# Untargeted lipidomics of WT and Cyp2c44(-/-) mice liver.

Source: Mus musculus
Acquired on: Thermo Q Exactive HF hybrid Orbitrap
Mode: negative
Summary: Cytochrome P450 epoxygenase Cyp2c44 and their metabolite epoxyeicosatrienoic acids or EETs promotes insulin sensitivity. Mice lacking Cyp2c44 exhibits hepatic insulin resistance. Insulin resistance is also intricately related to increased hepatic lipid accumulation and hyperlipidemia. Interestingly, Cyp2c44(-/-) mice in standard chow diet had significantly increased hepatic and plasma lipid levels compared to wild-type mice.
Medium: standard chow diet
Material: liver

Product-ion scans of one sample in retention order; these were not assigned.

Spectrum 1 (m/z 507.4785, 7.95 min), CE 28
strong (>30%): 507.4790
weak (<5%): 126.8666 300.9517

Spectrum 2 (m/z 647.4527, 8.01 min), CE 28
strong (>30%): 647.4493 185.1552 300.9629 186.1582 61.9881 269.2484
medium (5-30%): 281.2478 282.2533 255.2337 57.9005

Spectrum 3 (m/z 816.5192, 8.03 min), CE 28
strong (>30%): 255.2332 816.5204
medium (5-30%): 152.9961 327.2337 391.2265 283.2434 78.9587 256.2357
weak (<5%): 194.0228 59.0141 250.0496

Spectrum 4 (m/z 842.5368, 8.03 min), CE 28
strong (>30%): 281.2491 842.5363 152.9962
medium (5-30%): 327.2335 417.2419 782.5355 78.9587 283.2429 255.2334 282.2527 194.0226
weak (<5%): 96.9699

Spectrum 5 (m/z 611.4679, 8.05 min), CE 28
strong (>30%): 255.2333 611.4683
medium (5-30%): 313.2192 355.2287
weak (<5%): 256.2359

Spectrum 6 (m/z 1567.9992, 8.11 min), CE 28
strong (>30%): 255.2332 806.5004 807.5028 152.9961
medium (5-30%): 256.2365 391.2262 409.2360 719.4661 327.2343 720.4740 392.2287
weak (<5%): 808.5020 790.5079

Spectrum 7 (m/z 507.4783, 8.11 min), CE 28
strong (>30%): 507.4795
weak (<5%): 300.9640 126.8683 126.8770 226.0813

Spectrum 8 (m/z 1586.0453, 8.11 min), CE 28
strong (>30%): 806.4998 255.2332 152.9961
medium (5-30%): 391.2267 719.4656 807.5027 409.2370 327.2325

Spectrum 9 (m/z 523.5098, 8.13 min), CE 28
strong (>30%): 523.5112
weak (<5%): 217.2602 300.9704 289.9930 378.8277

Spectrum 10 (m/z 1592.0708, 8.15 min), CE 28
strong (>30%): 786.5091 279.2332
medium (5-30%): 327.2336 787.5121 283.2435
weak (<5%): 303.2338

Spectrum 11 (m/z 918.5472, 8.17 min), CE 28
strong (>30%): 112.9860
medium (5-30%): 68.9950 300.9640

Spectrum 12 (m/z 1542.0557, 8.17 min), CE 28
strong (>30%): 786.5089 787.5116 279.2332
medium (5-30%): 327.2334 303.2335 280.2363 283.2425 788.5133 304.2363 328.2364 140.0119
weak (<5%): 737.4952 196.0380

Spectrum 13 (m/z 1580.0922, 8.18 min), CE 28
strong (>30%): 279.2333 764.5247 740.5250 824.5466 800.5463 255.2330 253.2175 301.2181
medium (5-30%): 257.2278
weak (<5%): 765.5263 825.5506 480.3089 801.5458 280.2373 168.0434

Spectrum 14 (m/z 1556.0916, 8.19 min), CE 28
strong (>30%): 279.2333 740.5244 800.5463 253.2174
medium (5-30%): 280.2356
weak (<5%): 741.5275 801.5555

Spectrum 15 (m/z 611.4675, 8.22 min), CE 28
strong (>30%): 255.2332 611.4689
medium (5-30%): 313.2181 256.2367 355.2305

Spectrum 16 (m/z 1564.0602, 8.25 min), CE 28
strong (>30%): 782.4989 255.2331 152.9960
medium (5-30%): 391.2263 303.2336 783.5018 409.2369 695.4662 808.5146 281.2486
weak (<5%): 256.2363

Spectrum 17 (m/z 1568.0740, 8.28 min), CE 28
strong (>30%): 762.5091 763.5123 303.2336 279.2334
medium (5-30%): 304.2372 280.2364 259.2433 140.0120 476.2800
weak (<5%): 196.0387 764.5195

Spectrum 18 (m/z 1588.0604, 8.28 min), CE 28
strong (>30%): 782.4995 255.2331 152.9961
medium (5-30%): 391.2265 303.2337 695.4612 783.5038 409.2352 300.9633
weak (<5%): 283.2650

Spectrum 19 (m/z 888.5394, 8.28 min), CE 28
strong (>30%): 283.2645 747.4935 78.9585 152.9958
medium (5-30%): 83.0244 217.2562 888.5522 273.8084 300.9775 419.2583 832.4221 880.8840 273.8426 583.0307 185.1470 467.7334

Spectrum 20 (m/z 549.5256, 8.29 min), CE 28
strong (>30%): 549.5263
weak (<5%): 61.0588 300.9698 61.0627 152.9608

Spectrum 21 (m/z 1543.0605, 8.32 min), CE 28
strong (>30%): 736.4933 737.4964 279.2332 255.2331 738.5083 301.2179
medium (5-30%): 256.2361 302.2209 257.2272 1543.0602 140.0123 196.0379
weak (<5%): 452.2786

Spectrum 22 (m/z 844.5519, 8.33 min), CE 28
strong (>30%): 283.2665 844.5519
medium (5-30%): 152.9961 327.2340 419.2580 78.9587 194.0228 284.2716

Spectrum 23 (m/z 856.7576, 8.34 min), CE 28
strong (>30%): 300.9495 112.9857 255.2328 300.9911
medium (5-30%): 152.9956 303.2345 68.9950 78.9587 186.0678 385.8519 141.8777

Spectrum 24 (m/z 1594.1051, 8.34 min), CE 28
strong (>30%): 279.2332 790.5400 788.5394 850.5623 728.5250 255.2333 241.2174
medium (5-30%): 327.2341 762.5084 283.2430 303.2334 281.2498 168.0435 791.5348 851.5613 789.5352 224.0690 301.2177 305.2483
weak (<5%): 480.3112 265.2160 280.2351

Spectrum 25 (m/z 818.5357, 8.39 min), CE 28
strong (>30%): 818.5372 283.2683 327.2339
medium (5-30%): 303.2338 255.2330 766.5417 78.9588 768.5486 168.0074 59.0141 304.2375 152.9960 767.5457 508.3057
weak (<5%): 224.0329 229.1962 284.2679 300.9526 256.2363 283.2353 281.2480 328.2386

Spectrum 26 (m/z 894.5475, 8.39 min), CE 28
strong (>30%): 112.9860 68.9949
medium (5-30%): 255.2335

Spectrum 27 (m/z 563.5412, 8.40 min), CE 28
strong (>30%): 563.5418
weak (<5%): 217.2560 170.9842 83.9649 171.0124

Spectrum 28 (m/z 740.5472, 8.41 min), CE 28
strong (>30%): 288.2931 740.5475 241.2176
medium (5-30%): 152.9961 289.2969

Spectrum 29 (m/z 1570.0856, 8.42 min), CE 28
strong (>30%): 788.5248 762.5089 281.2491 327.2335
medium (5-30%): 255.2332 283.2433 789.5295 1570.1006 196.0380 140.0121 763.5101
weak (<5%): 229.1962 478.2928

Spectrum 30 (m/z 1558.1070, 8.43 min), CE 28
strong (>30%): 255.2331 253.2176 766.5410 303.2337 826.5624 716.5235 776.5438
medium (5-30%): 281.2484 827.5698 259.2423 480.3093 168.0430 224.0693 767.5385
weak (<5%): 300.9825 717.5203
